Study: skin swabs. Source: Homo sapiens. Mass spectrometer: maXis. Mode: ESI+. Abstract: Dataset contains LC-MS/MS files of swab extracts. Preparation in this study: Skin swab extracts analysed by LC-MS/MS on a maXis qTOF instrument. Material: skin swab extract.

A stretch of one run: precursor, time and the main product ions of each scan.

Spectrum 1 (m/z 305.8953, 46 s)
{"Mz": [101.077,128.948,145.990,155.985,157.997,158.958,172.967,173.007,173.982,190.020,201.985,202.049,206.133,230.047,232.026,249.999,260.065,272.008,277.064,278.073,280.093,286.178],
 "i": [0.41,0.31,0.39,0.45,0.33,0.32,0.23,0.22,0.33,0.29,0.33,0.37,0.39,0.59,0.23,0.31,0.36,0.28,0.56,1.00,0.34,0.39]}

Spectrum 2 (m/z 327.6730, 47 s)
{"Mz": [188.127,206.135,214.077,216.105,225.112,226.117,244.086,262.094],
 "i": [0.07,0.03,0.03,0.02,1.00,0.10,0.05,0.03]}

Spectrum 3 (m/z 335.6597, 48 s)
{"Mz": [102.056,157.991,170.121,171.125,172.003,185.014,188.129,190.126,203.050,205.072,206.139,207.149,212.043,228.035,230.048,232.059,242.046,258.038,260.058,261.058,301.099,333.167],
 "i": [0.10,0.06,0.06,0.06,0.11,0.06,0.14,0.08,0.06,0.06,1.00,0.07,0.07,0.06,0.31,0.06,0.18,0.08,0.38,0.07,0.08,0.06]}

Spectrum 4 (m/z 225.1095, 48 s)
{"Mz": [139.005,142.013,174.084,188.128,196.059,206.031,206.149,214.074,215.081,223.054,225.110],
 "i": [0.16,0.32,0.16,0.37,0.08,0.11,0.15,0.51,0.14,0.07,1.00]}

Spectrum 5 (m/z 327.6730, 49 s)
{"Mz": [170.121,188.127,196.067,206.136,216.106,225.114,226.113,244.085,246.138,262.100,310.125],
 "i": [0.02,0.16,0.02,0.03,0.04,1.00,0.05,0.09,0.03,0.07,0.04]}

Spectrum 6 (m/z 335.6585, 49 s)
{"Mz": [142.088,152.104,153.995,182.000,188.090,189.144,206.001,206.139,207.140,210.033,230.047,233.098,240.030,240.055,242.045,243.123,258.044,258.063,260.059,283.080,301.087,319.159],
 "i": [0.07,0.07,0.05,0.06,0.06,0.06,0.05,1.00,0.08,0.06,0.17,0.10,0.08,0.07,0.14,0.05,0.07,0.09,0.36,0.05,0.08,0.05]}

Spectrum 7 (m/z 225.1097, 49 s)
{"Mz": [174.085,183.097,188.128,196.049,206.149,209.056,209.104,214.078],
 "i": [1.00,0.61,0.58,0.55,0.52,0.60,0.46,0.31]}

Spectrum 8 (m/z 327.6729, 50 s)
{"Mz": [142.021,169.086,170.114,183.086,188.127,189.129,204.087,206.136,206.154,214.075,225.033,225.111,226.113,227.106,232.086,244.085,262.096,285.272,316.139,327.677],
 "i": [0.03,0.03,0.02,0.03,0.19,0.03,0.02,0.03,0.03,0.07,0.03,1.00,0.06,0.02,0.04,0.15,0.04,0.02,0.02,0.22]}

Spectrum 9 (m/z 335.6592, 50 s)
{"Mz": [76.076,89.963,172.006,182.023,186.036,188.130,194.025,202.042,202.058,206.140,207.137,212.040,228.029,230.048,242.044,260.058,261.059,278.067,283.071,301.081,317.053,317.113],
 "i": [0.09,0.06,0.12,0.07,0.05,0.25,0.05,0.05,0.05,1.00,0.07,0.09,0.05,0.26,0.13,0.48,0.12,0.06,0.07,0.10,0.05,0.05]}

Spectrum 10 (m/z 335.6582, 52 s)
{"Mz": [153.995,170.117,172.005,182.037,184.018,188.134,189.132,202.055,206.138,207.142,220.024,222.782,230.052,242.047,260.058,260.110,261.064,279.070,334.135],
 "i": [0.03,0.04,0.04,0.03,0.04,0.09,0.03,0.02,1.00,0.16,0.05,0.02,0.12,0.05,0.24,0.04,0.03,0.04,0.03]}

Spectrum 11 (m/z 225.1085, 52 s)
{"Mz": [129.025,141.989,157.023,161.068,170.111,178.048,188.126,214.073,216.106],
 "i": [0.38,0.84,0.78,1.00,0.62,0.80,0.80,1.00,0.94]}

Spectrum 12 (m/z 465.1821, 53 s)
{"Mz": [188.131,197.129,212.037,213.043,230.044,242.046,242.149,243.140,259.054,260.060,261.155,277.063,278.068,288.070,316.109,334.118,335.131,371.101,399.156,416.158,446.179,465.183],
 "i": [0.48,0.35,0.18,0.47,0.40,0.20,0.23,0.30,0.48,0.76,0.28,0.19,0.33,0.19,0.63,0.25,0.52,0.30,0.17,0.17,0.19,1.00]}

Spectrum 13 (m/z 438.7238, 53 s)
{"Mz": [170.118,188.131,205.064,206.139,207.141,212.036,228.123,229.126,230.050,233.099,242.049,260.059,261.062,278.066,317.122,335.128,390.124],
 "i": [0.03,0.07,0.04,1.00,0.06,0.05,0.03,0.04,0.05,0.04,0.07,0.24,0.03,0.04,0.03,0.11,0.04]}

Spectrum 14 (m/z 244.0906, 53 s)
{"Mz": [107.527],
 "i": [1.00]}

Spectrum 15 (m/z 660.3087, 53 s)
{"Mz": [250.051,267.115,268.069,307.117,317.094,320.117,322.051,322.113,323.126,325.124,392.001,419.172,437.184,438.179,453.193,454.186,455.189,456.190,457.187,457.230,466.185,591.129],
 "i": [0.08,0.04,0.14,0.04,0.03,0.04,0.03,0.11,0.03,0.13,0.04,0.05,0.03,0.03,0.20,0.09,1.00,0.20,0.14,0.04,0.03,0.03]}

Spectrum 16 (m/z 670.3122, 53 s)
{"Mz": [205.064,206.160,230.047,242.042,243.041,260.061,278.073,335.129,353.032,372.115,417.668,429.183,448.186,450.119,462.010,462.165,462.197,464.179,465.201,465.275,466.162,622.039],
 "i": [0.43,0.22,0.30,0.08,0.22,0.38,0.10,0.61,0.17,0.16,0.23,0.17,0.17,0.21,0.14,0.16,0.15,0.17,1.00,0.22,0.07,0.17]}

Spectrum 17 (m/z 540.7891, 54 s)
{"Mz": [172.006,203.999,206.138,207.144,208.142,212.038,215.140,230.048,234.109,242.048,258.041,260.054,335.124,335.668,336.131,379.090,390.123,463.203,464.204,465.189,466.189,467.193],
 "i": [0.05,0.08,1.00,0.30,0.06,0.11,0.06,0.07,0.07,0.14,0.06,0.07,0.16,0.09,0.09,0.06,0.05,0.11,0.05,0.40,0.19,0.10]}

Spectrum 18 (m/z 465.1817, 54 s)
{"Mz": [153.962,172.002,185.987,188.130,195.035,201.040,206.142,211.028,229.086,230.053,242.050,243.138,259.048,260.056,261.148,275.058,316.115,334.116,335.129,389.108,463.191,465.187],
 "i": [0.10,0.20,0.09,0.12,0.15,0.14,0.13,0.21,0.12,0.28,0.10,0.13,0.29,0.35,0.37,0.09,0.11,0.37,0.26,0.10,0.20,1.00]}

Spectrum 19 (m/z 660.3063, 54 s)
{"Mz": [188.122,188.171,228.121,248.060,249.064,250.056,251.062,252.058,268.068,305.133,322.107,323.125,325.126,335.111,336.108,353.030,437.183,453.193,454.196,455.190,456.191,457.191],
 "i": [0.03,0.03,0.05,0.04,0.05,0.15,0.05,0.04,0.12,0.04,0.05,0.06,0.12,0.04,0.04,0.04,0.08,0.15,0.17,1.00,0.25,0.15]}

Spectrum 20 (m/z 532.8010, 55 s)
{"Mz": [188.128,225.112,226.072,226.115,244.089,262.096,327.678,328.181,328.684],
 "i": [0.08,1.00,0.02,0.04,0.05,0.02,0.71,0.23,0.03]}

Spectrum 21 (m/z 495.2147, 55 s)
{"Mz": [132.089,192.127,206.142,228.068,228.127,244.088,245.084,262.096,272.079,280.128,289.078,289.120,289.191,290.087,291.089,326.136,347.150,373.206,431.198,449.214,450.213,451.235],
 "i": [0.31,0.13,0.78,0.18,0.24,0.54,0.13,0.41,0.11,0.16,0.10,0.23,0.21,0.71,0.15,0.15,0.35,0.13,0.12,1.00,0.18,0.19]}

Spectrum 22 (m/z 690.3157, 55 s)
{"Mz": [229.926,232.084,244.087,262.096,272.083,280.063,282.074,305.161,319.148,321.096,344.135,374.149,375.150,449.216,450.232,451.223,468.154,485.143,485.192,486.197,487.195,499.424],
 "i": [0.10,0.12,0.36,0.15,0.16,0.10,0.16,0.07,0.10,0.09,0.07,0.46,0.17,0.87,0.44,0.07,0.11,0.11,1.00,0.27,0.35,0.07]}

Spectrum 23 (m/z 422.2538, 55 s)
{"Mz": [149.082,152.101,180.090,189.130,198.096,206.141,208.231,209.121,215.143,217.126,218.122,228.111,229.106,232.123,239.130,246.118,319.672,327.176],
 "i": [0.16,0.18,0.10,0.09,0.20,0.43,0.02,0.15,0.13,1.00,0.17,0.09,0.08,0.14,0.07,0.15,0.17,0.03]}

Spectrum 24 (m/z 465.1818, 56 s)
{"Mz": [132.104,197.126,202.048,204.059,206.136,233.072,241.021,243.134,258.057,259.048,260.059,261.062,262.061,278.070,283.081,326.095,331.104,334.118,335.121,360.137,446.166,465.188],
 "i": [0.24,0.27,0.22,0.39,0.46,0.14,0.14,0.36,0.15,0.15,0.63,0.30,0.24,0.14,0.15,0.15,0.17,0.77,0.24,0.15,0.45,1.00]}

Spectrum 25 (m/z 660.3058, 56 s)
{"Mz": [228.111,248.060,250.058,267.116,268.072,269.072,277.099,307.115,322.115,325.118,326.124,380.114,417.170,420.157,437.172,438.194,453.189,453.230,454.194,455.189,456.191,457.192],
 "i": [0.04,0.03,0.17,0.04,0.09,0.04,0.02,0.04,0.11,0.06,0.03,0.06,0.02,0.03,0.04,0.03,0.10,0.03,0.10,1.00,0.27,0.12]}

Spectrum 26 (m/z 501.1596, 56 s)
{"Mz": [153.053,153.994,188.130,205.063,207.066,228.128,230.054,240.030,258.061,260.055,278.023,278.072,296.033,297.044,298.032,299.084,337.069,390.111,463.210,465.187,466.194,499.219],
 "i": [0.12,0.19,0.37,0.19,0.14,0.16,0.14,0.23,0.13,0.24,0.16,0.36,0.65,0.14,0.12,0.13,0.21,0.28,0.20,1.00,0.34,0.17]}

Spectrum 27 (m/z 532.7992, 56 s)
{"Mz": [188.129,206.137,214.075,225.112,226.111,244.083,246.128,262.099,327.678,328.182,328.682],
 "i": [0.05,0.08,0.04,1.00,0.08,0.06,0.02,0.03,0.78,0.15,0.03]}

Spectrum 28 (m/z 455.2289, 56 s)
{"Mz": [202.099,206.141,207.146,220.045,228.116,230.094,231.098,232.106,247.093,249.119,250.052,250.106,252.049,268.062,271.119,302.150,305.167,322.130,334.104,435.233,436.224,438.211],
 "i": [0.11,0.17,0.10,0.07,0.08,0.22,0.07,0.07,0.07,0.16,0.09,0.07,0.07,0.25,0.07,0.12,0.17,0.08,0.07,1.00,0.19,0.09]}

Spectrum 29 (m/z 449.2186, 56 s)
{"Mz": [164.090,206.142,228.119,244.096,245.093,246.095],
 "i": [0.02,0.18,0.10,1.00,0.12,0.09]}

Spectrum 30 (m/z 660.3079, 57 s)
{"Mz": [222.057,231.062,249.059,250.055,251.058,252.041,268.070,269.064,280.118,317.143,322.114,325.121,335.107,419.163,437.175,438.184,453.189,454.184,455.187,456.148,456.191,457.183],
 "i": [0.05,0.03,0.05,0.26,0.08,0.03,0.09,0.03,0.04,0.03,0.15,0.12,0.07,0.13,0.05,0.03,0.10,0.11,1.00,0.03,0.26,0.14]}

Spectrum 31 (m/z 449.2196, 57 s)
{"Mz": [102.059,183.110,206.143,228.118,242.099,243.107,244.093,245.094,246.104],
 "i": [0.05,0.06,0.38,0.09,0.04,0.05,1.00,0.15,0.11]}

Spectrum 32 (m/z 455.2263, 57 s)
{"Mz": [188.128,195.065,201.130,206.138,228.119,231.092,247.098,248.104,249.106,269.117,290.113,305.164,322.116,325.133,326.131,335.101,360.154,417.221,419.166,435.229,436.239,437.234],
 "i": [0.13,0.10,0.08,0.50,0.19,0.07,0.10,0.08,0.07,0.08,0.08,0.16,0.14,0.07,0.07,0.09,0.12,0.10,0.09,1.00,0.15,0.10]}

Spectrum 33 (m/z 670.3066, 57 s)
{"Mz": [155.978,170.011,190.133,206.140,228.117,242.046,260.055,261.067,279.072,326.087,335.130,336.117,336.140,371.134,390.112,429.179,462.236,463.201,465.198,466.189,467.203,585.151],
 "i": [0.16,0.13,0.19,0.19,0.22,0.41,0.30,0.14,0.15,0.16,0.22,0.12,0.18,0.09,0.11,0.10,0.12,0.03,1.00,0.77,0.18,0.15]}

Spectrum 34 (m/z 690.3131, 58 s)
{"Mz": [158.018,212.044,226.067,244.086,262.106,278.087,282.064,300.094,302.068,319.161,321.090,374.149,431.210,432.200,449.217,450.211,465.193,485.195,486.205,486.244,487.203,488.202],
 "i": [0.13,0.11,0.09,0.45,0.16,0.09,0.09,0.10,0.10,0.16,0.10,0.57,0.11,0.10,0.37,0.20,0.09,1.00,0.24,0.08,0.25,0.10]}

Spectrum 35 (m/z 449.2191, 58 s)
{"Mz": [206.136,207.144,243.080,244.094,245.064,245.095,246.091,259.148,327.673],
 "i": [0.11,0.04,0.03,1.00,0.10,0.10,0.14,0.03,0.04]}

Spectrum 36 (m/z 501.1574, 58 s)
{"Mz": [173.003,210.052,212.037,228.121,230.043,242.042,244.783,260.048,276.080,283.077,292.146,294.140,296.035,297.006,298.039,335.119,402.248,463.204,465.192,465.272,467.194,468.575],
 "i": [0.17,0.10,0.10,0.20,0.27,0.21,0.11,0.35,0.10,0.15,0.10,0.09,0.72,0.13,0.14,0.14,0.14,0.21,1.00,0.13,0.19,0.13]}

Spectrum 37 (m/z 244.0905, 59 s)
{"Mz": [130.121,216.107,225.111,228.123,229.118,244.092],
 "i": [0.15,0.15,0.36,0.12,0.09,1.00]}

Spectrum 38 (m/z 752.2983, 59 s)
{"Mz": [228.116,238.989,244.091,248.007,258.009,302.041,324.041,342.055,342.104,343.060,348.909,352.003,360.062,362.064,385.044,547.189,547.257,548.191,548.274,549.163,550.153,550.190],
 "i": [0.08,0.08,0.04,0.05,0.04,0.07,0.08,0.93,0.08,0.20,0.07,0.09,0.62,0.08,0.08,1.00,0.09,0.17,0.04,0.07,0.08,0.09]}

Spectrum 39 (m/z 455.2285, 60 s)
{"Mz": [175.106,188.128,206.135,207.172,212.068,220.041,228.116,230.099,231.101,248.105,250.053,286.083,287.149,305.165,320.118,325.120,325.140,360.156,435.230,436.232,437.183,439.174],
 "i": [0.05,0.08,0.06,0.05,0.04,0.07,0.14,0.13,0.05,0.12,0.09,0.04,0.04,0.09,0.04,0.06,0.05,0.12,1.00,0.05,0.08,0.04]}

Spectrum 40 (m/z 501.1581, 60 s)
{"Mz": [181.032,188.122,192.987,201.126,202.058,212.036,213.041,260.063,278.025,278.066,279.068,294.046,295.114,296.037,297.033,298.027,447.193,463.194,464.199,465.186,467.202,481.117],
 "i": [0.13,0.16,0.11,0.11,0.14,0.18,0.11,0.41,0.13,0.11,0.12,0.18,0.11,0.39,0.29,0.36,0.11,0.11,0.12,1.00,0.11,0.12]}

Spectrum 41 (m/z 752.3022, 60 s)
{"Mz": [207.144,211.040,244.078,252.132,257.003,285.100,324.039,342.056,344.040,346.045,360.062,360.103,361.059,383.075,451.170,545.202,546.086,547.063,547.187,548.191,548.367,549.192],
 "i": [0.08,0.06,0.06,0.06,0.07,0.05,0.17,0.72,0.09,0.08,0.36,0.05,0.04,0.07,0.05,0.06,0.06,0.05,1.00,0.22,0.04,0.18]}

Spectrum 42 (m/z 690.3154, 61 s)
{"Mz": [206.140,226.081,244.087,272.079,280.055,320.157,340.108,345.127,348.167,356.132,374.153,375.160,392.171,440.112,449.218,450.212,450.238,465.161,483.102,485.196,486.190,487.190],
 "i": [0.06,0.05,0.25,0.08,0.05,0.07,0.07,0.06,0.06,0.06,0.19,0.08,0.10,0.07,0.30,0.13,0.14,0.09,0.13,1.00,0.36,0.31]}

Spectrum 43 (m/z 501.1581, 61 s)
{"Mz": [184.004,188.125,200.963,230.041,242.049,258.039,258.082,260.057,275.159,278.068,280.023,296.033,297.035,297.087,298.029,317.119,333.121,390.105,465.186,466.186,467.192,499.111],
 "i": [0.09,0.35,0.10,0.11,0.11,0.10,0.10,0.46,0.13,0.11,0.12,0.28,0.15,0.10,0.24,0.10,0.10,0.09,1.00,0.13,0.09,0.10]}

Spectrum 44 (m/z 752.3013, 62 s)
{"Mz": [206.139,231.995,256.999,342.052,343.055,344.052,359.840,360.059,360.111,374.144,383.074,400.081,466.210,485.237,545.071,545.154,547.183,548.131,548.190,549.182,554.354],
 "i": [0.06,0.05,0.05,0.69,0.09,0.07,0.03,0.11,0.05,0.05,0.08,0.04,0.03,0.06,0.04,0.07,1.00,0.04,0.19,0.14,0.03]}

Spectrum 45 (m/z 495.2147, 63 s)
{"Mz": [186.080,206.140,214.079,228.117,230.122,244.088,262.057,262.098,286.092,290.094,290.170,292.132,308.120,331.120,347.144,374.157,375.144,431.215,449.219,450.222,451.200,495.212],
 "i": [0.11,0.09,0.07,0.21,0.06,0.35,0.08,0.24,0.09,0.36,0.19,0.07,0.10,0.10,0.06,0.15,0.10,0.06,1.00,0.40,0.07,0.13]}

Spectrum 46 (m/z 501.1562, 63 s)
{"Mz": [164.967,188.128,205.049,212.033,214.050,228.039,228.114,242.045,258.068,260.056,276.075,293.103,294.029,296.032,297.090,298.035,310.025,335.126,463.197,465.192,466.189,467.205],
 "i": [0.11,0.99,0.12,0.17,0.13,0.18,0.13,0.33,0.21,0.86,0.12,0.14,0.13,0.84,0.15,0.40,0.14,0.37,0.11,1.00,0.34,0.16]}

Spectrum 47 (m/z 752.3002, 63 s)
{"Mz": [214.003,228.115,230.000,244.067,245.083,262.089,324.043,340.081,342.052,342.156,342.264,343.049,359.094,360.063,362.074,383.072,532.197,543.626,547.089,547.187,548.186,549.149],
 "i": [0.06,0.07,0.07,0.07,0.08,0.06,0.06,0.05,0.69,0.07,0.05,0.17,0.09,0.48,0.05,0.07,0.06,0.08,0.08,1.00,0.29,0.07]}

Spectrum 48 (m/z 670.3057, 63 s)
{"Mz": [188.121,212.040,213.040,230.041,260.052,261.067,301.077,317.121,318.112,335.123,337.130,372.106,390.107,391.129,413.101,447.120,464.143,464.179,465.189,466.196,466.231,467.438],
 "i": [0.05,0.16,0.06,0.10,0.28,0.07,0.05,0.06,0.09,0.18,0.09,0.07,0.07,0.05,0.08,0.06,0.06,0.10,1.00,0.13,0.08,0.06]}

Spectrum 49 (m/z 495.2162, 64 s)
{"Mz": [142.020,160.032,190.135,206.142,218.076,228.120,244.085,262.096,272.131,288.069,289.858,290.094,291.079,291.094,331.113,344.090,344.135,348.172,356.154,374.152,449.227,450.217],
 "i": [0.18,0.25,0.12,0.27,0.17,0.16,0.91,0.44,0.13,0.14,0.13,0.81,0.19,0.24,0.37,0.15,0.15,0.18,0.19,0.47,1.00,0.25]}

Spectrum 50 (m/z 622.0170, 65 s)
{"Mz": [186.967,207.948,227.932,242.107,244.095,245.925,267.945,289.942,290.924,291.951,351.953,415.121,417.156,418.105,475.994,539.988,558.024,561.016],
 "i": [0.40,0.44,0.34,0.49,0.61,0.33,0.46,0.45,0.57,0.53,0.50,0.49,0.26,0.11,1.00,0.19,0.30,0.17]}

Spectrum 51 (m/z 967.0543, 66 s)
{"Mz": [228.121,316.008,319.171,324.128,337.942,339.938,344.920,379.031,432.243,433.250,446.236,483.015,489.952,558.906,565.588,666.289,758.135,787.146,790.984,825.733,922.008,923.008],
 "i": [0.14,0.05,0.05,0.08,0.06,0.06,0.08,0.08,0.07,0.06,0.07,0.11,0.06,0.05,0.07,0.06,0.06,0.05,0.07,0.06,1.00,0.45]}

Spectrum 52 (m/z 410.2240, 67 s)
{"Mz": [158.809,188.076,188.115,188.134,200.057,205.097,206.140,206.211,207.140,228.117,240.148,278.334,280.119,284.208,299.051,346.213,351.140,381.062,405.052],
 "i": [0.03,0.06,0.07,0.08,0.07,0.09,1.00,0.12,0.16,0.06,0.02,0.07,0.11,0.04,0.07,0.05,0.06,0.06,0.07]}

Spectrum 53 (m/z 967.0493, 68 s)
{"Mz": [166.027,226.102,228.123,236.972,363.938,396.055,435.259,581.471,585.971,612.783,635.980,657.982,677.972,678.973,702.966,790.003,791.022,808.026,922.012,922.231,923.018,924.008],
 "i": [0.04,0.04,0.23,0.05,0.03,0.04,0.04,0.05,0.03,0.04,0.05,0.04,0.04,0.05,0.04,0.08,0.04,0.05,1.00,0.04,0.17,0.10]}

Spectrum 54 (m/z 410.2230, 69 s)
{"Mz": [175.057,189.130,200.155,204.085,205.099,206.138,207.142,261.163,306.974,381.217],
 "i": [0.12,0.12,0.06,0.11,0.06,1.00,0.14,0.07,0.09,0.09]}

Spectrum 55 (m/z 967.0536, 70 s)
{"Mz": [230.125,233.887,245.936,247.932,321.924,377.971,431.945,436.929,451.957,565.962,617.061,641.930,658.691,677.961,764.850,789.992,919.667,921.853,922.013,923.025,923.120,924.052],
 "i": [0.03,0.03,0.03,0.03,0.02,0.04,0.03,0.03,0.03,0.06,0.02,0.03,0.04,0.05,0.03,0.12,0.02,0.02,1.00,0.21,0.03,0.04]}

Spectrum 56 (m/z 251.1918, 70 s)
{"Mz": [147.085,149.064,166.066,170.124,173.091,206.140,207.148,208.953],
 "i": [0.10,0.07,0.09,0.08,0.06,1.00,0.15,0.10]}

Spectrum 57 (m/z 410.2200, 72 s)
{"Mz": [152.021,188.124,205.102,206.142,207.140,218.925,221.085,281.120,340.997,408.381],
 "i": [0.17,0.17,0.14,1.00,0.31,0.15,0.12,0.04,0.16,0.17]}

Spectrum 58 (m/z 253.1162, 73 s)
{"Mz": [114.060,129.096,166.084,167.087,175.126,200.086,206.142,235.108,235.202,236.126,242.076],
 "i": [0.32,0.17,0.23,0.17,0.07,0.14,1.00,0.22,0.19,0.06,0.04]}

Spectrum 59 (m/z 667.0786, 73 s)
{"Mz": [170.018,250.914,267.940,268.976,269.108,292.973,315.953,330.980,332.978,353.954,443.989,462.011,462.058,462.869,496.123,521.100,539.999,569.007,606.944,622.027,622.078,623.026],
 "i": [0.10,0.09,0.17,0.15,0.12,0.07,0.09,0.13,0.07,0.10,0.11,0.15,0.06,0.08,0.05,0.05,0.10,0.08,0.10,1.00,0.08,0.26]}

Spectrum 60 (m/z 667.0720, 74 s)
{"Mz": [225.890,302.928,346.054,360.962,372.992,413.963,415.978,428.861,475.991,495.380,591.937,621.961,622.033,622.394,623.034,634.950],
 "i": [0.08,0.09,0.09,0.05,0.09,0.09,0.04,0.10,0.05,0.07,0.08,0.10,1.00,0.02,0.16,0.08]}
